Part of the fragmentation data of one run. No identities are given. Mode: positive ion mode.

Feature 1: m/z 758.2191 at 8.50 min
pk 147.065 1
pk 207.032 1
pk 221.084 3
pk 266.998 1
pk 281.051 14
pk 295.104 1
pk 326.966 1
pk 341.018 6
pk 355.070 4
pk 415.037 4
pk 429.090 8
pk 503.108 13
pk 741.192 1
pk 755.808 1
pk 758.222 100

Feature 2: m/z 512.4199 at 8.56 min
pk 88.114 1
pk 89.059 2
pk 133.086 6
pk 177.111 2
pk 228.229 1
pk 256.265 13
pk 283.263 17
pk 293.190 1
pk 294.190 2
pk 327.202 28
pk 351.128 4
pk 411.174 1
pk 452.235 1
pk 477.224 4
pk 495.232 1
pk 495.252 2
pk 495.390 18
pk 512.416 100

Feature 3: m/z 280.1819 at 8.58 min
pk 121.029 4
pk 122.031 3
pk 149.023 100
pk 150.026 97
pk 205.086 8
pk 206.089 20

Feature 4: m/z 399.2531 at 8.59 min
pk 59.063 61
pk 88.110 8
pk 88.117 14
pk 101.092 9
pk 137.098 5
pk 175.014 12
pk 199.072 53
pk 272.988 15
pk 299.156 39
pk 299.169 83
pk 317.124 48
pk 338.896 33
pk 338.971 47
pk 338.991 25
pk 381.306 100

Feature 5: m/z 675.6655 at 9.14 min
pk 360.353 18
pk 640.629 100
pk 658.640 2
pk 675.666 12

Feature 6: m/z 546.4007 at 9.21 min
pk 71.087 1
pk 88.116 1
pk 89.058 2
pk 102.127 1
pk 121.062 3
pk 133.087 3
pk 159.122 1
pk 165.094 2
pk 177.104 2
pk 209.118 2
pk 221.133 1
pk 224.028 1
pk 247.212 2
pk 261.211 1
pk 291.231 7
pk 315.165 1
pk 335.251 2
pk 359.211 1
pk 403.201 1
pk 403.236 12
pk 423.329 1
pk 511.387 1
pk 529.324 1
pk 529.368 37
pk 546.399 100

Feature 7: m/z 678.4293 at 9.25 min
pk 133.090 1
pk 177.113 1
pk 291.224 3
pk 338.255 1
pk 360.346 2
pk 360.363 1
pk 361.357 6
pk 362.355 7
pk 363.363 4
pk 535.330 2
pk 580.515 2
pk 580.542 7
pk 640.614 3
pk 641.600 1
pk 641.628 2
pk 641.647 1
pk 642.630 39
pk 642.665 7
pk 643.631 100
pk 660.632 2
pk 661.451 10
pk 678.439 3

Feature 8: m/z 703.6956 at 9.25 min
pk 343.256 7
pk 344.271 3
pk 422.322 1
pk 686.542 2
pk 695.009 1
pk 703.695 100

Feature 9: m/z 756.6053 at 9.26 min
pk 337.241 13
pk 360.347 1
pk 397.288 2
pk 416.310 1
pk 636.539 1
pk 696.584 30
pk 756.604 100

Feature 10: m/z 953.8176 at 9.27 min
pk 149.024 4
pk 205.086 9
pk 211.008 1
pk 279.160 28
pk 296.179 2
pk 296.197 1
pk 360.350 4
pk 594.296 1
pk 622.321 2
pk 640.626 100
pk 658.641 3
pk 658.651 2
pk 675.664 57
pk 680.621 7
pk 831.542 2
pk 846.493 2
pk 846.545 11
pk 846.570 2
pk 846.584 1
pk 864.571 2
pk 873.787 2
pk 876.578 4
pk 891.558 2
pk 893.574 5
pk 893.628 1
pk 894.580 3
pk 906.628 5
pk 906.669 4
pk 953.816 46

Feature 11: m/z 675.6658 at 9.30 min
pk 360.352 15
pk 640.627 100
pk 658.640 2
pk 675.664 12

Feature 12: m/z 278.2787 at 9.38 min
pk 88.113 3
pk 98.976 31
pk 115.076 3
pk 121.029 1
pk 123.076 1
pk 149.023 99
pk 158.012 100
pk 159.007 2
pk 169.079 1
pk 205.086 49
pk 217.972 1
pk 218.034 9
pk 218.068 17
pk 243.125 7
pk 243.160 2
pk 260.162 2
pk 261.133 1
pk 261.241 8

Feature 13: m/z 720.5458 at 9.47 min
pk 149.020 1
pk 253.257 3
pk 301.143 2
pk 302.139 1
pk 327.286 1
pk 441.302 2
pk 442.293 2
pk 457.279 3
pk 579.536 100
pk 605.524 4
pk 605.551 2
pk 660.165 1
pk 660.274 1
pk 661.429 3
pk 685.392 1
pk 685.432 2
pk 685.644 2
pk 703.414 1
pk 703.469 1
pk 703.537 2
pk 703.677 1
pk 703.711 1
pk 720.553 100

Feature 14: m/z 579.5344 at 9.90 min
pk 301.141 100
pk 579.534 20

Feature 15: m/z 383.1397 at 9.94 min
pk 81.071 1
pk 301.141 100
pk 323.226 1
pk 365.319 1
pk 383.145 11

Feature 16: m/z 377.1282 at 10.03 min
pk 57.073 2
pk 98.979 4
pk 113.026 3
pk 128.956 2
pk 144.992 2
pk 149.022 8
pk 156.133 2
pk 156.141 9
pk 160.989 3
pk 210.990 2
pk 214.954 3
pk 217.055 23
pk 235.056 3
pk 256.963 100
pk 261.047 32
pk 274.980 8
pk 279.056 6
pk 298.890 4
pk 304.909 3
pk 314.947 2
pk 316.912 4
pk 316.931 2
pk 316.992 6
pk 317.015 10
pk 318.943 2
pk 321.065 2
pk 322.897 2
pk 332.950 2
pk 339.159 2
pk 340.940 3
pk 342.315 6
pk 359.244 5
pk 360.170 5
pk 360.315 3
pk 360.329 3
pk 377.127 93

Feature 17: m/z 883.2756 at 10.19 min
pk 577.814 1
pk 578.816 14
pk 579.823 14
pk 580.827 9
pk 581.833 3
pk 609.867 1
pk 610.872 8
pk 611.876 7
pk 612.882 4
pk 613.892 1
pk 883.273 100

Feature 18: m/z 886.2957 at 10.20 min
pk 580.828 3
pk 581.834 42
pk 582.839 4
pk 612.884 2
pk 613.890 22
pk 614.890 2
pk 886.294 100

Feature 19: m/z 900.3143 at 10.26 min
pk 594.845 1
pk 595.850 19
pk 596.856 19
pk 597.863 7
pk 598.871 1
pk 610.870 1
pk 611.878 11
pk 612.885 9
pk 613.891 3
pk 900.310 100

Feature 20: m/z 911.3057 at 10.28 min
pk 605.842 1
pk 606.844 12
pk 607.850 13
pk 608.857 8
pk 609.863 5
pk 610.871 8
pk 611.879 7
pk 612.884 4
pk 613.892 2
pk 911.300 100

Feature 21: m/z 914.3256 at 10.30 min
pk 608.857 3
pk 609.864 26
pk 610.869 17
pk 611.875 11
pk 612.884 7
pk 613.888 11
pk 614.894 1
pk 914.324 100

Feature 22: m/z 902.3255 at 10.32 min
pk 596.857 3
pk 597.863 39
pk 598.866 4
pk 612.884 1
pk 613.891 21
pk 614.898 2
pk 902.324 100

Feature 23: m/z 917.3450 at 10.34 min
pk 610.932 1
pk 611.878 8
pk 612.884 60
pk 613.891 43
pk 614.893 5
pk 914.414 1
pk 917.342 100

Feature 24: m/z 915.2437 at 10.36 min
pk 609.867 13
pk 610.871 95
pk 611.878 100
pk 612.885 73
pk 613.891 32
pk 614.892 5
pk 912.411 3
pk 915.252 1

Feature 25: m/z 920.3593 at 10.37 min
pk 612.887 4
pk 613.890 50
pk 614.893 93
pk 615.896 100
pk 616.901 8
pk 917.408 3

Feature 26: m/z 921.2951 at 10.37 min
pk 611.879 1
pk 612.886 1
pk 613.891 3
pk 614.895 10
pk 615.898 16
pk 616.901 15
pk 617.906 1
pk 632.852 1
pk 633.859 1
pk 918.363 1
pk 921.302 100

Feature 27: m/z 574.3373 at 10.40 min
pk 149.023 44
pk 205.086 34
pk 279.159 100
pk 296.187 4
pk 574.333 5

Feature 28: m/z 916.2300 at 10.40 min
pk 609.867 2
pk 609.927 2
pk 610.874 25
pk 611.878 100
pk 612.884 95
pk 613.890 60
pk 614.895 12
pk 615.899 1
pk 913.415 4

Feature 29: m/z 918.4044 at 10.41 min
pk 611.904 6
pk 612.885 35
pk 613.890 100
pk 614.898 55
pk 615.524 7
pk 615.895 10
pk 915.422 5

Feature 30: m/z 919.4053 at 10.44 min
pk 611.908 1
pk 612.886 9
pk 613.891 72
pk 614.895 100
pk 615.900 15
pk 916.414 3

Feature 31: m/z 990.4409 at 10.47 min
pk 72.046 1
pk 88.111 4
pk 88.119 1
pk 89.071 2
pk 89.118 1
pk 613.883 1
pk 868.232 2
pk 905.322 2
pk 921.311 3
pk 922.288 10
pk 922.323 3
pk 924.338 5
pk 973.640 4
pk 990.439 100

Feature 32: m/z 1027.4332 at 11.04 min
pk 225.197 1
pk 616.921 2
pk 633.924 11
pk 634.933 74
pk 635.938 8
pk 759.008 1
pk 760.018 15
pk 761.026 2
pk 899.801 1
pk 902.346 2
pk 1027.426 100

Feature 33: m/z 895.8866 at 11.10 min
pk 579.532 28
pk 580.538 49
pk 607.565 48
pk 608.568 100

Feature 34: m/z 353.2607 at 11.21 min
pk 74.098 43
pk 75.101 16
pk 102.129 1
pk 145.025 1
pk 248.970 4
pk 248.989 3
pk 290.962 1
pk 292.956 2
pk 353.263 100

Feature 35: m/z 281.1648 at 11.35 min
pk 121.029 3
pk 122.032 3
pk 123.035 3
pk 149.023 57
pk 150.027 83
pk 151.028 100
pk 205.086 4
pk 206.090 10
pk 207.091 21
pk 281.165 29

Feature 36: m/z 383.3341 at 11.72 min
pk 81.072 1
pk 102.128 1
pk 104.991 1
pk 301.141 98
pk 323.224 1
pk 365.325 1
pk 383.331 100

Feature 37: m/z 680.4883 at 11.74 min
pk 439.203 2
pk 495.265 15
pk 551.329 19
pk 607.390 29
pk 663.453 100
pk 680.483 36

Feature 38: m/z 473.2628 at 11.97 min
pk 59.062 12
pk 88.113 4
pk 195.002 1
pk 195.065 1
pk 226.996 1
pk 301.142 7
pk 302.141 1
pk 354.235 1
pk 357.146 3
pk 378.921 3
pk 413.267 52
pk 414.269 6
pk 415.099 1
pk 415.272 3
pk 473.264 100

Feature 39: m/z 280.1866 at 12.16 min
pk 121.028 4
pk 122.032 3
pk 149.023 100
pk 150.027 99
pk 205.086 8
pk 206.089 20

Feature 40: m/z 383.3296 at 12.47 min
pk 81.071 1
pk 102.128 1
pk 103.131 1
pk 301.140 93
pk 365.320 1
pk 383.330 100

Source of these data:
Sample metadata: method: positive mode; run type: standard; material: lipid standards
Project: Metabolomics Workbench ST000753 - GNPS - Comparison of the metabolome and lipidome of wild type and mdx/mTR mice
Tags: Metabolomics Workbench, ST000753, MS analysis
